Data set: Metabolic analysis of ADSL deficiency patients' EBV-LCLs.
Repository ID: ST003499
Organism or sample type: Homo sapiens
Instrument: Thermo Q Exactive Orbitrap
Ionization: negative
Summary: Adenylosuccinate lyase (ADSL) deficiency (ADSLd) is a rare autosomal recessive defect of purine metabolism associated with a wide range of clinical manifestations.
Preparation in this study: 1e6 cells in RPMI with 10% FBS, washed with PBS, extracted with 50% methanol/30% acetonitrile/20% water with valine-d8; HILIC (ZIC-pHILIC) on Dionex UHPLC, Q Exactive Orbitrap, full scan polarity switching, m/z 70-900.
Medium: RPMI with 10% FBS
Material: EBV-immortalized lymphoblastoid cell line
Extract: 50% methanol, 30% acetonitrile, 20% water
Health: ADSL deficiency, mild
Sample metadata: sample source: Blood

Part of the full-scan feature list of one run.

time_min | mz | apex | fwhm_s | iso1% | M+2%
6.68 | 307.167 | 6.6e4 | 36 | - | -
6.68 | 269.103 | 6.2e4 | 96 | - | -
6.68 | 202.072 | 6.2e4 | 11 | - | -
6.68 | 189.096 | 6.0e4 | 6 | - | -
6.68 | 233.078 | 5.2e4 | 20 | - | -
6.70 | 96.960 | 1.7e5 | 8 | - | -
6.70 | 99.926 | 1.5e5 | 30 | - | -
6.70 | 226.109 | 8.5e4 | 33 | - | -
6.70 | 446.671 | 7.1e4 | 14 | - | -
6.70 | 259.059 | 6.9e4 | 16 | - | -
6.70 | 271.119 | 6.7e4 | 13 | - | -
6.70 | 560.592 | 6.0e4 | 28 | - | -
6.70 | 258.075 | 6.0e4 | 20 | - | -
6.70 | 185.022 | 5.6e4 | 19 | - | -
6.70 | 212.887 | 5.4e4 | 21 | - | -
6.73 | 326.760 | 2.3e5 | 38 | - | -
6.73 | 418.184 | 7.8e4 | 26 | - | -
6.73 | 284.091 | 5.0e4 | 8 | - | -
6.75 | 384.719 | 1.4e5 | 30 | - | -
6.75 | 272.795 | 1.3e5 | 38 | - | -
6.75 | 330.754 | 9.2e4 | 21 | - | -
6.75 | 442.677 | 8.2e4 | 15 | - | -
6.75 | 562.588 | 7.0e4 | 11 | - | -
6.75 | 500.636 | 5.5e4 | 21 | - | -
6.75 | 276.102 | 5.2e4 | 18 | - | -
6.75 | 156.866 | 5.1e4 | 15 | - | -
6.77 | 273.102 | 6.9e5 | 25 | - | -
6.77 | 270.798 | 3.3e5 | 39 | - | -
6.77 | 328.757 | 1.9e5 | 35 | - | -
6.77 | 444.675 | 1.1e5 | 29 | - | -
6.77 | 363.972 | 1.0e5 | 41 | - | -
6.77 | 388.713 | 8.0e4 | 20 | - | -
6.77 | 229.049 | 5.7e4 | 10 | - | -
6.79 | 188.093 | 4.5e5 | 35 | - | -
6.79 | 239.004 | 1.5e5 | 23 | - | -
6.79 | 270.899 | 1.1e5 | 16 | - | -
6.79 | 421.931 | 1.0e5 | 35 | - | -
6.79 | 502.633 | 8.6e4 | 30 | - | -
6.79 | 504.630 | 8.1e4 | 25 | - | -
6.79 | 238.049 | 8.0e4 | 30 | - | -
6.79 | 382.722 | 6.2e4 | 24 | - | -
6.79 | 419.934 | 5.7e4 | 26 | - | -
6.79 | 249.058 | 5.3e4 | 6 | - | -
6.81 | 287.912 | 4.0e5 | 23 | 14 | 45
6.81 | 212.929 | 3.3e5 | 14 | - | -
6.81 | 268.902 | 2.8e5 | 23 | - | -
6.81 | 154.947 | 1.7e5 | 25 | - | -
6.81 | 316.981 | 1.2e5 | 9 | - | -
6.81 | 98.957 | 6.0e4 | 15 | - | -
6.81 | 234.931 | 5.7e4 | 14 | - | -
6.83 | 364.890 | 4.0e5 | 20 | 21 | 42
6.83 | 336.899 | 1.7e5 | 11 | - | -
6.83 | 234.922 | 1.2e5 | 10 | - | -
6.83 | 290.906 | 1.0e5 | 14 | - | -
6.83 | 100.971 | 8.3e4 | 39 | - | -
6.83 | 390.886 | 8.0e4 | 9 | - | -
6.83 | 254.939 | 7.6e4 | 15 | - | -
6.85 | 233.924 | 1.9e5 | 19 | - | -
6.85 | 112.041 | 1.5e5 | 229 | - | -
6.85 | 370.869 | 6.6e4 | 9 | - | -
6.85 | 154.928 | 5.7e4 | 20 | - | -
6.87 | 132.946 | 2.4e5 | 18 | - | -
6.87 | 205.075 | 1.8e5 | 18 | - | -
6.87 | 96.960 | 1.6e5 | 6 | - | -
6.87 | 346.879 | 9.7e4 | 19 | - | -
6.87 | 311.912 | 9.6e4 | 19 | - | -
6.87 | 80.975 | 9.4e4 | 21 | - | -
6.87 | 292.892 | 7.0e4 | 16 | - | -
6.89 | 96.922 | 6.2e5 | 5 | - | -
6.89 | 99.970 | 1.4e5 | 36 | - | -
6.89 | 310.902 | 1.3e5 | 21 | - | -
6.89 | 70.946 | 1.1e5 | 13 | - | -
6.89 | 72.943 | 1.0e5 | 16 | - | -
6.89 | 282.085 | 7.9e4 | 15 | - | -
6.89 | 207.072 | 6.5e4 | 19 | - | -
6.89 | 144.970 | 5.8e4 | 10 | - | -
6.91 | 266.804 | 2.9e5 | 39 | - | -
6.91 | 96.973 | 2.0e5 | 29 | - | -
6.91 | 306.013 | 1.5e5 | 29 | - | -
6.91 | 212.839 | 1.2e5 | 39 | - | -
6.91 | 174.955 | 9.6e4 | 14 | - | -
6.91 | 318.061 | 8.3e4 | 18 | - | -
6.91 | 87.973 | 8.2e4 | 13 | - | -
6.91 | 366.976 | 6.8e4 | 14 | - | -
6.91 | 108.938 | 5.7e4 | 16 | - | -
6.93 | 268.801 | 5.2e5 | 38 | - | -
6.93 | 152.884 | 4.1e5 | 34 | - | -
6.93 | 312.909 | 2.9e5 | 19 | 30 | -
6.93 | 210.842 | 2.3e5 | 39 | - | -
6.93 | 128.892 | 1.9e5 | 15 | - | -
6.93 | 88.004 | 9.7e4 | 30 | - | -
6.93 | 119.947 | 8.0e4 | 53 | - | -
6.96 | 174.947 | 3.8e5 | 16 | - | -
6.96 | 150.887 | 3.7e5 | 34 | - | -
6.96 | 196.065 | 2.1e5 | 30 | - | -
6.96 | 198.954 | 1.5e5 | 19 | - | -
6.96 | 252.942 | 1.4e5 | 18 | - | -
6.96 | 258.921 | 1.1e5 | 13 | - | -
6.96 | 134.943 | 1.1e5 | 15 | - | -
6.96 | 144.870 | 1.0e5 | 13 | - | -
6.96 | 146.046 | 9.6e4 | 15 | - | -
6.96 | 195.976 | 9.6e4 | 13 | - | -
6.96 | 306.077 | 7.9e4 | 19 | - | -
6.96 | 146.867 | 7.8e4 | 16 | - | -
6.96 | 110.899 | 7.2e4 | 21 | - | -
6.96 | 200.931 | 5.3e4 | 14 | - | -
6.96 | 96.983 | 5.1e4 | 11 | - | -
6.96 | 271.228 | 5.0e4 | 20 | - | -
6.98 | 330.919 | 3.7e5 | 19 | 27 | 45
6.98 | 130.889 | 2.4e5 | 14 | - | -
6.98 | 197.093 | 1.9e5 | 19 | - | -
6.98 | 154.881 | 1.5e5 | 34 | - | -
6.98 | 158.082 | 1.2e5 | 57 | - | -
6.98 | 142.973 | 1.1e5 | 14 | - | -
6.98 | 276.932 | 1.1e5 | 10 | - | -
6.98 | 108.902 | 1.1e5 | 26 | - | -
6.98 | 140.976 | 9.2e4 | 13 | - | -
6.98 | 170.102 | 9.1e4 | 16 | - | -
6.98 | 178.054 | 8.0e4 | 26 | - | -
6.98 | 156.078 | 7.6e4 | 10 | - | -
6.98 | 98.970 | 6.9e4 | 10 | - | -
6.98 | 269.213 | 6.9e4 | 43 | - | -
6.98 | 98.970 | 6.9e4 | 20 | - | -
6.98 | 153.067 | 6.7e4 | 15 | - | -
6.98 | 98.977 | 5.4e4 | 24 | - | -
6.98 | 137.001 | 4.9e4 | 25 | - | -
7.00 | 97.973 | 3.1e5 | 10 | - | -
7.00 | 98.974 | 2.0e5 | 5 | - | -
7.00 | 304.016 | 1.4e5 | 40 | - | -
7.00 | 361.975 | 9.1e4 | 41 | - | -
7.00 | 132.886 | 8.9e4 | 14 | - | -
7.00 | 78.959 | 8.0e4 | 15 | - | -
7.00 | 197.958 | 6.1e4 | 14 | - | -
7.00 | 168.078 | 5.5e4 | 21 | - | -
7.00 | 129.039 | 5.5e4 | 23 | - | -
7.02 | 406.903 | 1.4e5 | 15 | - | -
7.02 | 314.906 | 1.3e5 | 21 | - | -
7.02 | 102.020 | 1.1e5 | 28 | - | -
7.02 | 198.023 | 9.7e4 | 24 | - | -
7.02 | 112.999 | 5.6e4 | 20 | - | -
7.02 | 442.867 | 5.5e4 | 5 | - | -
7.02 | 212.883 | 5.4e4 | 20 | - | -
7.04 | 115.040 | 4.5e5 | 45 | - | -
7.04 | 142.051 | 2.6e5 | 57 | - | -
7.04 | 329.923 | 1.1e5 | 18 | - | -
7.04 | 177.044 | 5.1e4 | 10 | - | -
7.04 | 537.848 | 5.0e4 | 18 | - | -
7.06 | 156.043 | 7.2e5 | 8 | - | -
7.06 | 87.009 | 3.4e5 | 48 | - | -
7.06 | 158.040 | 2.2e5 | 8 | - | -
7.06 | 85.004 | 1.6e5 | 126 | - | -
7.06 | 96.973 | 1.6e5 | 9 | - | -
7.06 | 96.980 | 7.4e4 | 8 | - | -
7.06 | 131.957 | 5.5e4 | 9 | - | -
7.08 | 74.962 | 4.1e5 | 50 | - | -
7.08 | 132.954 | 3.8e5 | 10 | - | -
7.08 | 112.986 | 3.6e5 | 67 | - | -
7.08 | 216.063 | 1.7e5 | 6 | - | -
7.08 | 96.960 | 1.5e5 | 8 | - | -
7.08 | 242.104 | 1.1e5 | 13 | - | -
7.08 | 283.030 | 1.1e5 | 8 | - | -
7.08 | 247.041 | 7.6e4 | 11 | - | -
7.08 | 283.069 | 7.4e4 | 8 | - | -
7.08 | 274.105 | 7.2e4 | 11 | - | -
7.08 | 132.030 | 5.9e4 | 11 | - | -
7.10 | 129.056 | 5.2e5 | 218 | - | -
7.10 | 245.043 | 2.4e5 | 11 | - | -
7.10 | 162.041 | 2.3e5 | 8 | - | -
7.10 | 240.065 | 1.7e5 | 10 | - | -
7.10 | 134.897 | 1.0e5 | 9 | - | -
7.10 | 139.015 | 8.0e4 | 5 | - | -
7.10 | 120.949 | 7.4e4 | 18 | - | -
7.10 | 153.869 | 7.1e4 | 13 | - | -
7.10 | 281.091 | 6.7e4 | 8 | - | -
7.10 | 242.062 | 6.4e4 | 9 | - | -
7.10 | 134.918 | 5.1e4 | 5 | - | -
7.12 | 135.895 | 4.5e5 | 14 | - | -
7.12 | 252.884 | 1.2e5 | 10 | - | -
7.12 | 174.839 | 1.1e5 | 5 | - | -
7.12 | 243.062 | 9.4e4 | 15 | - | -
7.12 | 189.077 | 7.7e4 | 14 | - | -
7.12 | 226.049 | 6.5e4 | 10 | - | -
7.12 | 132.921 | 5.7e4 | 11 | - | -
7.14 | 174.829 | 6.8e5 | 10 | - | -
7.14 | 173.828 | 6.3e5 | 8 | - | -
7.14 | 115.040 | 4.8e5 | 55 | - | -
7.14 | 176.826 | 2.7e5 | 9 | - | -
7.14 | 199.134 | 1.1e5 | 64 | - | -
7.14 | 198.892 | 1.0e5 | 8 | - | -
7.14 | 282.252 | 8.3e4 | 55 | - | -
7.14 | 154.037 | 8.1e4 | 124 | - | -
7.14 | 197.808 | 8.1e4 | 11 | - | -
7.14 | 137.024 | 7.8e4 | 5 | - | -
7.14 | 176.843 | 6.3e4 | 24 | - | -
7.14 | 135.971 | 6.1e4 | 67 | - | -
7.14 | 200.889 | 5.8e4 | 6 | - | -
7.14 | 269.249 | 5.7e4 | 11 | - | -
7.14 | 199.805 | 5.5e4 | 9 | - | -
7.14 | 155.866 | 5.0e4 | 5 | - | -
7.16 | 102.056 | 6.1e5 | 14 | - | -
7.16 | 214.783 | 1.1e5 | 9 | - | -
7.16 | 216.781 | 1.1e5 | 10 | - | -
7.16 | 219.186 | 1.0e5 | 31 | - | -
7.16 | 213.784 | 9.9e4 | 6 | - | -
7.16 | 352.863 | 7.8e4 | 14 | - | -
7.16 | 238.885 | 6.5e4 | 6 | - | -
7.16 | 224.013 | 6.3e4 | 13 | - | -
7.16 | 158.944 | 6.1e4 | 15 | - | -
7.16 | 218.778 | 5.4e4 | 5 | - | -
7.18 | 111.020 | 6.0e5 | 13 | - | -
7.18 | 125.900 | 2.1e5 | 6 | - | -
7.18 | 180.926 | 1.7e5 | 10 | - | -
7.18 | 246.898 | 1.2e5 | 9 | - | -
7.21 | 84.009 | 6.9e5 | 24 | - | -
7.21 | 96.977 | 3.1e5 | 15 | - | -
7.21 | 149.024 | 5.0e4 | 11 | - | -
7.23 | 73.030 | 4.4e5 | 55 | - | -
7.23 | 94.993 | 6.2e4 | 8 | - | -
7.23 | 251.148 | 6.0e4 | 93 | - | -
7.23 | 130.059 | 5.0e4 | 97 | - | -
7.25 | 144.975 | 3.5e5 | 11 | - | -
7.27 | 98.025 | 3.8e5 | 58 | - | -
7.27 | 219.186 | 1.1e5 | 16 | - | -
7.27 | 187.109 | 5.6e4 | 20 | - | -
7.29 | 179.056 | 3.6e5 | 28 | - | -
7.29 | 260.980 | 2.1e5 | 25 | - | -
7.31 | 219.164 | 1.2e5 | 89 | - | -
7.31 | 114.936 | 7.0e4 | 21 | - | -
7.33 | 102.056 | 6.2e5 | 10 | - | -
7.33 | 98.025 | 3.9e5 | 23 | - | -
7.33 | 242.052 | 1.9e5 | 24 | - | -
7.33 | 242.041 | 1.1e5 | 18 | - | -
7.33 | 413.978 | 7.5e4 | 11 | - | -
7.33 | 132.929 | 6.2e4 | 25 | - | -
7.33 | 171.031 | 5.0e4 | 95 | - | -
7.35 | 85.030 | 4.2e5 | 89 | - | -
7.35 | 202.049 | 2.6e5 | 18 | - | -
7.35 | 258.982 | 2.1e5 | 24 | - | -
7.35 | 126.905 | 1.5e5 | 179 | - | -
7.35 | 308.013 | 1.2e5 | 16 | - | -
7.35 | 348.006 | 7.9e4 | 16 | - | -
7.35 | 219.140 | 5.5e4 | 10 | - | -
7.35 | 219.208 | 5.3e4 | 18 | - | -
7.35 | 219.992 | 5.3e4 | 23 | - | -
7.37 | 219.186 | 1.2e5 | 20 | - | -
7.37 | 194.082 | 1.0e5 | 191 | - | -
7.37 | 114.936 | 9.8e4 | 10 | - | -
7.39 | 118.005 | 5.8e4 | 103 | - | -
7.42 | 127.897 | 2.0e5 | 217 | - | -
7.42 | 162.023 | 1.3e5 | 19 | - | -
7.42 | 219.144 | 5.9e4 | 25 | - | -
7.42 | 181.029 | 5.6e4 | 23 | - | -
7.44 | 71.014 | 1.2e5 | 38 | - | -
7.44 | 155.035 | 5.5e4 | 113 | - | -
7.46 | 132.868 | 5.7e5 | 45 | - | -
7.46 | 76.970 | 3.5e5 | 48 | - | -
7.46 | 221.800 | 1.4e5 | 39 | - | -
7.46 | 70.030 | 5.0e4 | 18 | - | -
7.46 | 190.072 | 5.0e4 | 32 | - | -
7.48 | 125.900 | 4.8e5 | 62 | - | -
7.48 | 223.798 | 1.5e5 | 49 | - | -
7.48 | 225.796 | 9.0e4 | 21 | - | -
7.50 | 101.024 | 4.9e5 | 86 | - | -
7.52 | 211.001 | 3.2e5 | 16 | - | -
7.52 | 156.067 | 1.8e5 | 217 | - | -
7.52 | 246.981 | 6.1e4 | 26 | - | -
7.54 | 222.098 | 5.3e5 | 23 | 10 | -
7.54 | 227.079 | 7.6e4 | 19 | - | -
7.56 | 141.017 | 5.6e4 | 19 | - | -
7.58 | 312.953 | 5.5e4 | 24 | - | -
7.58 | 224.999 | 5.0e4 | 20 | - | -
7.60 | 167.021 | 7.1e5 | 8 | - | -
7.60 | 183.077 | 9.2e4 | 131 | - | -
7.60 | 260.129 | 7.3e4 | 79 | - | -
7.62 | 262.145 | 7.5e4 | 106 | - | -
7.62 | 97.004 | 6.0e4 | 16 | - | -
7.62 | 203.093 | 5.9e4 | 44 | - | -
7.65 | 157.037 | 5.1e5 | 18 | - | -
7.65 | 297.244 | 6.6e4 | 77 | - | -
7.67 | 206.103 | 5.7e4 | 34 | - | -
7.71 | 78.919 | 2.4e5 | 37 | - | -
7.71 | 149.046 | 1.1e5 | 25 | - | -
7.71 | 170.090 | 5.7e4 | 38 | - | -
7.73 | 277.087 | 7.2e4 | 20 | - | -
7.73 | 219.209 | 5.8e4 | 29 | - | -
7.73 | 165.005 | 5.8e4 | 20 | - | -
7.75 | 103.999 | 5.5e5 | 13 | - | -
7.75 | 98.025 | 4.2e5 | 9 | - | -
7.75 | 114.936 | 1.1e5 | 56 | - | -
7.75 | 381.204 | 7.3e4 | 48 | - | -
7.75 | 144.030 | 5.5e4 | 23 | - | -
7.75 | 160.949 | 4.9e4 | 114 | - | -
7.79 | 193.051 | 5.0e4 | 53 | - | -
7.81 | 80.917 | 2.7e5 | 49 | - | -
7.84 | 123.057 | 1.2e5 | 185 | - | -
7.86 | 130.931 | 1.2e5 | 112 | - | -
7.88 | 235.094 | 6.4e4 | 42 | - | -
7.90 | 219.187 | 1.1e5 | 39 | - | -
7.90 | 312.915 | 9.6e4 | 93 | - | -
7.90 | 310.878 | 5.0e4 | 44 | - | -
7.92 | 219.161 | 5.7e4 | 6 | - | -
7.94 | 103.999 | 5.4e5 | 16 | - | -
7.94 | 73.030 | 4.8e5 | 10 | - | -
7.94 | 202.072 | 7.3e4 | 39 | - | -
8.00 | 166.034 | 5.2e4 | 21 | - | -
8.00 | 219.209 | 5.0e4 | 11 | - | -
8.03 | 80.965 | 3.1e5 | 234 | - | -
8.03 | 254.882 | 1.7e5 | 96 | - | -
8.03 | 140.978 | 1.2e5 | 115 | - | -
8.03 | 139.023 | 7.2e4 | 191 | - | -
8.03 | 203.054 | 7.1e4 | 33 | - | -
8.03 | 139.976 | 6.3e4 | 13 | - | -
8.05 | 78.919 | 2.8e5 | 22 | - | -
8.05 | 80.917 | 2.8e5 | 14 | - | -
8.05 | 248.021 | 5.5e4 | 13 | - | -
8.07 | 73.030 | 4.4e5 | 6 | - | -
8.07 | 252.884 | 1.4e5 | 102 | - | -
8.07 | 195.906 | 1.2e5 | 104 | - | -
8.07 | 346.118 | 9.4e4 | 16 | - | -
8.07 | 117.031 | 6.4e4 | 21 | - | -
8.07 | 204.031 | 6.2e4 | 20 | - | -
8.11 | 217.049 | 5.7e5 | 33 | - | -
8.11 | 95.976 | 4.0e5 | 16 | - | -
8.11 | 219.046 | 1.9e5 | 34 | - | -
8.11 | 183.103 | 5.7e4 | 82 | - | -
8.11 | 286.078 | 5.3e4 | 20 | - | -
8.11 | 338.004 | 5.2e4 | 14 | - | -
8.11 | 123.009 | 5.2e4 | 44 | - | -
8.11 | 268.740 | 5.1e4 | 32 | - | -
8.13 | 144.975 | 4.7e5 | 63 | - | -
8.13 | 116.935 | 6.2e4 | 121 | - | -
8.13 | 243.046 | 5.0e4 | 15 | - | -
8.15 | 73.030 | 4.3e5 | 5 | - | -
8.15 | 260.998 | 3.4e5 | 32 | - | -
8.15 | 214.833 | 2.0e5 | 183 | - | -
8.15 | 419.205 | 5.7e4 | 32 | - | -
8.17 | 244.067 | 3.2e5 | 33 | - | -
8.17 | 142.051 | 1.9e5 | 13 | - | -
8.17 | 219.164 | 1.1e5 | 9 | - | -
8.17 | 190.016 | 8.7e4 | 262 | - | -
8.19 | 182.075 | 2.4e5 | 33 | - | -
8.19 | 351.178 | 8.2e4 | 32 | - | -
8.19 | 140.035 | 6.5e4 | 114 | - | -
8.24 | 124.122 | 5.1e5 | 62 | - | -
8.24 | 179.056 | 3.8e5 | 28 | - | -
8.24 | 125.900 | 3.7e5 | 13 | - | -
8.24 | 78.919 | 2.9e5 | 13 | - | -
8.24 | 99.056 | 2.2e5 | 210 | - | -
8.24 | 204.913 | 6.2e4 | 104 | - | -
8.26 | 239.093 | 5.2e4 | 47 | - | -
8.28 | 262.996 | 3.0e5 | 34 | - | -
8.30 | 122.968 | 1.6e5 | 120 | - | -
8.30 | 154.051 | 5.1e4 | 96 | - | -
8.32 | 73.030 | 5.0e5 | 10 | - | -
8.32 | 219.164 | 9.8e4 | 8 | - | -
8.32 | 784.151 | 9.0e4 | 18 | - | -
8.32 | 391.572 | 5.1e4 | 6 | - | -
8.34 | 173.093 | 3.3e5 | 20 | - | -
8.34 | 219.209 | 7.5e4 | 8 | - | -
8.34 | 267.025 | 6.9e4 | 19 | - | -
8.34 | 94.993 | 6.5e4 | 43 | - | -
8.36 | 290.030 | 8.9e4 | 81 | - | -
8.36 | 283.155 | 6.1e4 | 53 | - | -
8.38 | 80.917 | 3.3e5 | 27 | - | -
8.40 | 244.906 | 6.7e4 | 98 | - | -
8.43 | 212.835 | 2.1e5 | 174 | - | -
8.43 | 250.037 | 1.3e5 | 114 | - | -
8.43 | 173.082 | 1.0e5 | 45 | - | -
8.43 | 115.051 | 5.3e4 | 48 | - | -
8.45 | 125.900 | 3.9e5 | 14 | - | -
8.45 | 117.929 | 7.9e4 | 96 | - | -
8.45 | 194.940 | 6.1e4 | 58 | - | -
8.47 | 85.030 | 4.2e5 | 160 | - | -
8.49 | 272.883 | 1.3e5 | 88 | - | -
8.49 | 140.986 | 5.6e4 | 98 | - | -
8.51 | 176.817 | 2.2e5 | 149 | - | -
8.51 | 116.960 | 7.4e4 | 119 | - | -
8.53 | 222.765 | 1.2e5 | 57 | - | -
8.53 | 93.018 | 5.7e4 | 47 | - | -
8.53 | 253.087 | 5.1e4 | 37 | - | -
8.55 | 204.099 | 7.1e4 | 20 | - | -
8.55 | 315.058 | 6.2e4 | 38 | - | -
8.57 | 269.140 | 5.7e4 | 105 | - | -
8.59 | 168.050 | 2.0e5 | 184 | - | -
8.59 | 180.813 | 1.8e5 | 108 | - | -
8.59 | 312.012 | 1.2e5 | 92 | - | -
8.59 | 200.054 | 9.8e4 | 14 | - | -
8.59 | 219.142 | 6.3e4 | 23 | - | -
8.59 | 94.971 | 5.0e4 | 25 | - | -
8.61 | 146.966 | 1.8e5 | 96 | - | -
8.61 | 140.919 | 1.5e5 | 111 | - | -
8.61 | 377.983 | 9.0e4 | 90 | - | -
8.61 | 268.925 | 8.3e4 | 95 | - | -
8.61 | 219.088 | 5.0e4 | 33 | - | -
8.64 | 174.955 | 2.8e5 | 102 | - | -
8.66 | 131.046 | 2.5e5 | 19 | - | -
8.66 | 188.939 | 2.4e5 | 112 | - | -
8.66 | 206.047 | 2.0e5 | 117 | - | -
8.66 | 219.186 | 1.1e5 | 23 | - | -
8.66 | 94.984 | 8.5e4 | 42 | - | -
